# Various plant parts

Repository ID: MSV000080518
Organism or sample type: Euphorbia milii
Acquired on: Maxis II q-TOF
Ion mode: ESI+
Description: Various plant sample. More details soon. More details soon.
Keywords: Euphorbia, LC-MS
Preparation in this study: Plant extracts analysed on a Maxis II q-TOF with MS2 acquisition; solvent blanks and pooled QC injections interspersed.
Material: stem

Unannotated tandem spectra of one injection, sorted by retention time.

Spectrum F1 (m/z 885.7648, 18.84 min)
[(301.287 43)|(383.367 1000)|(384.370 312)|(441.368 135)|(442.374 50)|(467.385 216)|(468.388 57)]

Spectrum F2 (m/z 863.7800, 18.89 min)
[(121.102 199)|(125.059 42)|(149.096 242)|(149.131 66)|(167.106 824)|(168.109 81)|(177.126 90)|(195.137 197)|(419.387 1000)|(420.391 295)|(445.404 738)|(446.407 238)]

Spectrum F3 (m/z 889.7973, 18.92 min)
[(121.101 175)|(149.096 300)|(167.106 706)|(168.110 67)|(195.137 47)|(445.404 1000)|(446.407 345)|(447.410 43)]

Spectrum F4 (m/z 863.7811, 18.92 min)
[(121.101 232)|(125.061 47)|(149.096 282)|(167.106 1000)|(168.108 87)|(195.136 41)|(419.387 871)|(420.392 265)|(445.403 640)|(446.406 173)]

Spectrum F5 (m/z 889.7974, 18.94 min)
[(107.048 40)|(121.102 194)|(149.095 281)|(167.106 759)|(168.109 70)|(445.404 1000)|(446.407 323)|(447.410 42)]

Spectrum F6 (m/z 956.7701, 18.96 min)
[(261.219 47)|(278.245 40)|(379.102 41)|(758.703 252)|(759.703 129)|(776.712 1000)|(777.716 543)|(778.718 122)|(938.763 66)|(939.765 50)]

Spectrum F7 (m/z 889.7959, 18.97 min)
[(121.101 167)|(149.095 250)|(167.106 663)|(168.109 75)|(445.404 1000)|(446.407 350)|(447.408 42)]

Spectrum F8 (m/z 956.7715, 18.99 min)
[(261.222 45)|(379.100 51)|(758.702 240)|(759.704 126)|(776.713 1000)|(777.716 542)|(778.717 133)|(938.764 76)]

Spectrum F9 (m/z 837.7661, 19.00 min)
[(121.101 166)|(149.096 120)|(167.054 62)|(167.106 658)|(168.109 56)|(239.094 101)|(240.095 54)|(241.091 43)|(419.387 1000)|(420.391 282)|(625.042 42)|(713.113 67)|(714.104 42)|(819.197 56)]

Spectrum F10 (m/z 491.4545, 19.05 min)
[(95.088 50)|(109.101 76)|(111.119 60)|(123.080 46)|(137.096 256)|(141.091 143)|(155.106 1000)|(156.111 46)|(177.126 73)|(178.129 44)|(412.404 109)|(433.403 428)|(434.404 68)|(472.423 51)|(475.398 176)|(476.401 97)]

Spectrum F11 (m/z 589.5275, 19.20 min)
[(95.087 330)|(107.050 411)|(107.088 107)|(109.101 123)|(123.080 789)|(124.084 104)|(135.116 120)|(137.102 92)|(137.132 166)|(147.114 84)|(149.059 1000)|(149.132 310)|(150.060 90)|(161.129 110)|(163.148 155)|(167.072 710)|(177.163 125)|(191.176 173)|(203.178 221)|(205.193 221)|(215.179 95)|(217.191 280)|(219.175 126)|(231.205 85)|(259.247 84)|(407.368 528)|(408.368 86)|(409.381 555)|(409.429 136)|(409.436 94)|(410.389 198)|(419.351 556)|(425.379 413)|(475.417 97)|(476.418 91)|(571.471 195)]

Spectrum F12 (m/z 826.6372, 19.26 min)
[(263.089 73)|(267.086 67)|(279.085 64)|(283.079 69)|(285.096 130)|(307.080 303)|(308.084 42)|(325.090 389)|(326.094 51)|(381.154 1000)|(382.157 194)|(397.221 43)|(437.217 353)|(438.219 88)|(455.226 131)|(493.279 91)|(511.290 69)|(567.354 343)|(568.354 115)|(623.417 141)|(624.416 51)|(679.477 142)|(680.482 52)|(735.541 43)|(809.613 59)]

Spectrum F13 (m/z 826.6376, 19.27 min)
[(263.091 86)|(265.070 44)|(267.085 61)|(279.085 64)|(283.080 103)|(285.096 183)|(307.080 282)|(308.084 43)|(325.091 378)|(326.095 53)|(381.154 1000)|(382.157 220)|(395.207 43)|(397.222 54)|(437.216 323)|(438.219 77)|(455.226 125)|(493.279 116)|(511.290 80)|(567.353 400)|(568.357 133)|(623.416 173)|(624.418 61)|(639.482 52)|(679.477 182)|(680.480 73)|(735.539 58)|(809.614 61)]

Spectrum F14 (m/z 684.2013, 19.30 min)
[(73.049 47)|(91.059 56)|(149.044 64)|(167.055 91)|(221.083 101)|(223.065 41)|(225.042 141)|(239.094 385)|(240.095 64)|(295.102 100)|(299.062 151)|(341.016 49)|(355.070 550)|(356.069 144)|(357.063 68)|(359.028 283)|(360.029 82)|(429.088 1000)|(430.089 422)|(431.087 205)|(684.205 494)]

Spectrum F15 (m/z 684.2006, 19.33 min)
[(73.050 47)|(149.043 48)|(167.054 97)|(221.084 97)|(225.043 121)|(239.094 314)|(240.095 55)|(295.102 105)|(299.060 139)|(313.112 44)|(341.015 42)|(355.069 526)|(356.069 201)|(357.066 70)|(359.028 303)|(360.028 82)|(373.081 42)|(429.089 1000)|(430.089 399)|(431.087 194)|(684.203 512)]

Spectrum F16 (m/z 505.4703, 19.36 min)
[(97.103 57)|(123.116 61)|(151.111 407)|(169.122 1000)|(170.124 52)|(447.419 356)|(448.423 51)|(489.414 96)|(490.419 49)]

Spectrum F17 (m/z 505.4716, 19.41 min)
[(85.106 43)|(93.070 64)|(107.085 53)|(121.101 73)|(123.115 117)|(147.114 52)|(151.112 294)|(163.142 95)|(169.121 1000)|(170.129 46)|(175.109 66)|(191.141 112)|(443.383 126)|(444.387 103)|(445.405 117)|(447.422 471)|(448.425 94)|(471.403 43)|(489.414 782)|(490.422 161)|(491.411 59)]

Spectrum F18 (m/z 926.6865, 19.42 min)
[(305.101 53)|(323.111 1000)|(324.115 154)|(325.120 45)|(341.123 230)|(362.158 195)|(363.164 62)|(380.170 282)|(381.173 125)|(383.132 94)|(435.238 115)|(453.248 413)|(454.253 112)|(492.294 74)|(493.299 57)|(495.259 90)|(565.375 350)|(566.377 116)|(677.497 96)|(735.566 40)|(737.521 109)|(738.522 55)|(849.642 85)|(850.645 40)|(926.689 80)]

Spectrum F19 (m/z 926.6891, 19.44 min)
[(305.102 50)|(323.112 1000)|(324.116 174)|(341.123 216)|(362.159 164)|(363.162 68)|(380.170 252)|(381.173 109)|(383.131 61)|(435.240 96)|(453.248 413)|(454.253 105)|(492.295 98)|(493.301 59)|(495.258 59)|(565.373 343)|(566.379 113)|(677.497 88)|(735.562 50)|(737.523 99)|(738.524 42)|(849.642 76)|(926.692 75)]

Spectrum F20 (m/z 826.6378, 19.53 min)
[(283.081 49)|(289.069 54)|(307.079 312)|(308.082 41)|(325.091 734)|(326.094 128)|(335.148 43)|(353.160 50)|(363.144 62)|(381.154 1000)|(382.156 217)|(399.167 138)|(437.216 167)|(455.227 108)|(493.283 164)|(494.280 53)|(511.290 260)|(512.295 43)|(567.353 312)|(568.356 110)|(623.415 304)|(624.419 112)|(679.481 171)|(680.476 72)|(735.538 127)|(736.542 67)|(809.610 48)]

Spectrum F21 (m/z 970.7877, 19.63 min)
[(261.221 64)|(278.247 50)|(772.718 275)|(773.720 141)|(790.729 1000)|(791.731 559)|(792.736 131)|(952.784 52)]

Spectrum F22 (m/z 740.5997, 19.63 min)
[(149.060 82)|(177.053 52)|(221.043 77)|(239.054 641)|(240.057 81)|(241.069 77)|(257.065 1000)|(258.068 114)|(259.080 64)|(369.191 419)|(370.195 92)|(481.315 226)|(482.318 58)|(593.440 91)|(594.442 40)]

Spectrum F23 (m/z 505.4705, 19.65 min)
[(97.102 46)|(123.116 41)|(141.091 132)|(151.111 248)|(169.121 1000)|(170.125 71)|(447.420 551)|(448.423 70)|(489.414 69)]

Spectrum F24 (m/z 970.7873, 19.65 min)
[(261.221 63)|(278.247 50)|(772.718 268)|(773.721 133)|(790.730 1000)|(791.732 524)|(792.733 129)|(952.779 60)]

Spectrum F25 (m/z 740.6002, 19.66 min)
[(149.059 83)|(177.054 48)|(221.043 84)|(239.054 680)|(240.057 78)|(241.068 54)|(257.065 1000)|(258.067 142)|(259.078 64)|(351.180 46)|(369.190 472)|(370.193 100)|(481.316 246)|(482.319 68)|(593.442 107)]

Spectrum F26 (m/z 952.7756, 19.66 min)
[(278.248 46)|(772.720 234)|(773.720 113)|(790.729 1000)|(791.731 559)|(792.736 137)|(952.776 69)]

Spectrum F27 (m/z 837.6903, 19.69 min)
[(235.096 60)|(246.148 45)|(279.085 358)|(290.138 65)|(297.096 932)|(334.131 55)|(336.143 1000)|(337.148 151)|(354.155 234)|(355.159 45)|(409.221 397)|(448.267 70)|(466.279 286)|(467.285 60)|(521.347 133)|(539.356 55)|(578.408 280)|(579.410 103)|(651.482 287)|(690.530 81)|(763.608 44)|(820.670 57)]

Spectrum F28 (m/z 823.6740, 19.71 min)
[(278.137 225)|(304.120 45)|(322.128 1000)|(323.130 188)|(340.138 589)|(341.141 104)|(452.264 477)|(453.267 138)|(564.390 400)|(565.392 145)|(610.470 125)|(676.518 80)]

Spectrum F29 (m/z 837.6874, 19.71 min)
[(207.101 43)|(235.095 55)|(246.149 41)|(279.085 278)|(290.137 43)|(297.096 1000)|(334.128 52)|(336.143 586)|(337.145 105)|(354.154 136)|(409.221 334)|(448.268 40)|(466.281 144)|(521.346 100)|(539.359 62)|(578.403 167)|(579.408 55)|(651.484 230)|(690.529 44)|(763.609 52)]

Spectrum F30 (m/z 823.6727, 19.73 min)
[(278.138 216)|(322.127 1000)|(323.131 146)|(340.137 547)|(341.140 111)|(452.263 449)|(453.267 107)|(564.389 370)|(565.392 119)|(610.468 73)|(676.514 87)|(806.652 40)]

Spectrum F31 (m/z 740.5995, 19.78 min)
[(113.133 49)|(169.049 83)|(195.064 41)|(197.079 58)|(221.043 170)|(223.058 60)|(239.053 295)|(241.070 1000)|(242.072 69)|(257.064 354)|(258.065 46)|(259.079 426)|(351.179 64)|(369.188 334)|(370.193 76)|(371.204 244)|(481.314 246)|(482.317 67)|(483.329 208)|(593.440 130)|(594.444 45)|(595.457 54)]

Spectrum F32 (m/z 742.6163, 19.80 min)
[(169.048 69)|(195.064 48)|(197.079 67)|(221.043 43)|(223.059 57)|(239.053 73)|(241.069 1000)|(242.072 127)|(257.064 80)|(259.079 443)|(260.082 52)|(369.189 81)|(371.204 311)|(372.206 62)|(481.315 47)|(483.330 243)|(484.331 67)|(595.456 66)]

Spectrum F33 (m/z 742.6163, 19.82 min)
[(169.048 69)|(195.064 45)|(197.079 66)|(223.059 46)|(241.070 1000)|(242.073 113)|(259.080 428)|(260.082 42)|(371.205 285)|(372.208 62)|(483.331 253)|(484.335 74)|(595.454 72)]

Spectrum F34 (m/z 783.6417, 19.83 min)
[(71.089 97)|(99.081 65)|(109.100 78)|(117.091 245)|(123.086 87)|(131.076 71)|(133.088 72)|(137.137 87)|(147.102 85)|(160.082 65)|(175.154 73)|(189.162 106)|(191.179 65)|(203.189 74)|(227.125 96)|(233.172 105)|(251.973 71)|(275.204 78)|(291.715 80)|(297.262 62)|(349.250 115)|(408.355 110)|(409.229 72)|(410.477 69)|(423.372 63)|(425.190 80)|(433.307 100)|(436.329 61)|(437.355 63)|(523.482 68)|(595.410 66)|(601.485 224)|(602.480 278)|(746.569 85)|(758.359 71)|(783.638 1000)]

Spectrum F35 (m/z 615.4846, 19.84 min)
[(95.086 53)|(107.089 47)|(109.101 141)|(121.101 56)|(123.117 42)|(135.116 82)|(137.131 93)|(147.115 44)|(149.095 121)|(149.135 185)|(163.147 68)|(189.160 46)|(191.106 44)|(191.178 623)|(192.179 42)|(203.179 150)|(205.194 288)|(209.113 100)|(217.194 279)|(219.214 69)|(299.274 43)|(313.271 139)|(314.273 108)|(339.289 87)|(340.293 62)|(409.381 1000)|(410.383 192)|(613.463 47)]

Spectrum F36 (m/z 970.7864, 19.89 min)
[(447.418 50)|(772.721 203)|(773.719 118)|(790.728 1000)|(791.732 523)|(792.735 106)|(808.734 45)|(952.778 61)]

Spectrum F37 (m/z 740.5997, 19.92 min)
[(113.132 63)|(169.049 83)|(179.034 51)|(195.063 52)|(197.078 73)|(221.043 310)|(223.058 52)|(239.054 546)|(240.059 55)|(241.070 1000)|(242.072 84)|(257.064 694)|(258.071 57)|(259.079 484)|(351.178 226)|(352.184 47)|(369.190 448)|(370.193 80)|(371.206 313)|(481.316 612)|(482.320 155)|(483.330 350)|(593.442 706)|(594.444 256)|(595.453 113)]

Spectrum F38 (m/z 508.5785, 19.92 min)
[(85.104 11)|(95.087 11)|(107.087 10)|(109.103 25)|(121.099 26)|(141.088 13)|(149.132 69)|(159.120 12)|(167.104 18)|(177.128 38)|(177.151 16)|(191.175 21)|(195.137 157)|(196.139 17)|(237.130 9)|(447.416 199)|(447.502 9)|(448.420 61)|(449.421 12)|(489.417 75)|(490.418 52)|(491.411 14)|(508.582 1000)]

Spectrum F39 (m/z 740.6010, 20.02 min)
[(113.132 54)|(149.059 72)|(177.053 45)|(221.042 45)|(239.053 1000)|(240.056 114)|(241.068 122)|(257.064 156)|(259.077 45)|(351.178 63)|(369.188 152)|(481.312 192)|(482.318 52)|(593.438 101)]

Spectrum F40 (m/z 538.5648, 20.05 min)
[(83.087 80)|(121.099 76)|(123.116 137)|(149.130 87)|(165.163 70)|(211.167 44)|(253.219 42)|(253.256 43)|(281.293 171)|(282.277 279)|(283.279 156)|(299.304 402)|(300.301 115)|(363.369 53)|(409.374 108)|(433.296 65)|(480.508 1000)|(480.582 60)|(481.520 193)|(483.485 151)|(484.492 77)|(501.504 160)|(502.503 128)|(505.502 45)|(519.506 78)|(519.520 104)|(519.536 80)|(520.511 159)|(521.524 41)]
